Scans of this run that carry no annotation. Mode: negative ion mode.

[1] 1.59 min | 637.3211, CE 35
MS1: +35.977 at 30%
mass | RelativeIntensity
112.985 | 999
496.277 | 146
372.207 | 141
600.985 | 136
355.976 | 127
296.814 | 127
269.128 | 120
102.970 | 113

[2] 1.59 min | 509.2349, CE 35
mass | RelativeIntensity
509.234 | 999
112.985 | 611
253.203 | 569
459.949 | 552
258.304 | 537

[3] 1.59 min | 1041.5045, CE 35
mass | RelativeIntensity
1041.496 | 999
995.487 | 686
951.469 | 509
302.788 | 322
237.886 | 317
197.180 | 314
630.141 | 308

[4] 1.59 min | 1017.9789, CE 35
mass | RelativeIntensity
971.481 | 999
949.494 | 370
259.213 | 336
109.062 | 223
106.076 | 222

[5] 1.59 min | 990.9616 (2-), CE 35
mass | RelativeIntensity
173.404 | 999
944.464 | 300
173.413 | 140
1741.545 | 83
1948.020 | 80
1356.100 | 79
967.454 | 76
565.534 | 74
206.356 | 68
1937.451 | 67
1330.934 | 66
220.731 | 63
448.519 | 62
157.485 | 60
361.953 | 60
236.296 | 60
297.926 | 60
391.511 | 59
163.278 | 59
373.208 | 55
252.761 | 55

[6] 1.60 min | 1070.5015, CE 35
mass | RelativeIntensity
1024.499 | 999
1070.504 | 920
754.510 | 656
766.349 | 552
477.476 | 541
233.990 | 443

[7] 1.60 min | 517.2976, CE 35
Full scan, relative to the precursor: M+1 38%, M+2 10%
mass | RelativeIntensity
112.985 | 999
490.033 | 98
464.725 | 79
113.989 | 78
166.984 | 76
292.289 | 75
180.215 | 73

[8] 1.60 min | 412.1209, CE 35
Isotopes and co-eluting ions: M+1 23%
mass | RelativeIntensity
112.985 | 999
368.975 | 684
168.988 | 660
68.995 | 385
218.985 | 213
118.992 | 53
331.840 | 52
343.303 | 50
276.167 | 48
180.936 | 46
209.207 | 45
216.912 | 42

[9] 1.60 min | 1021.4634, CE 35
mass | RelativeIntensity
975.490 | 999
968.440 | 482
649.967 | 458
861.453 | 455
974.976 | 422
244.204 | 417
321.956 | 414
845.604 | 394
447.416 | 388
368.963 | 388
151.185 | 289
109.938 | 226
117.999 | 217

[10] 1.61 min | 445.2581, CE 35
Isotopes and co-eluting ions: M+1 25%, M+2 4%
mass | RelativeIntensity
112.985 | 999
68.995 | 384

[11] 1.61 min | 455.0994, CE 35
mass | RelativeIntensity
112.985 | 999
391.233 | 265
409.243 | 235
68.995 | 229
109.028 | 87
173.111 | 87
234.763 | 85
85.965 | 85
120.884 | 84

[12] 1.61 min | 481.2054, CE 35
mass | RelativeIntensity
149.023 | 999
112.985 | 948
68.995 | 864
87.873 | 710
388.016 | 624
142.020 | 582

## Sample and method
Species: Homo sapiens
MS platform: Obitrap ID-X Tribrid
Time: 2-10 days (fresh, pre-placement)
Decomposition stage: Fresh
Material: tibial bone
Clinical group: deceased body donor
Method: HILIC, negative ESI, metabolomics
Title: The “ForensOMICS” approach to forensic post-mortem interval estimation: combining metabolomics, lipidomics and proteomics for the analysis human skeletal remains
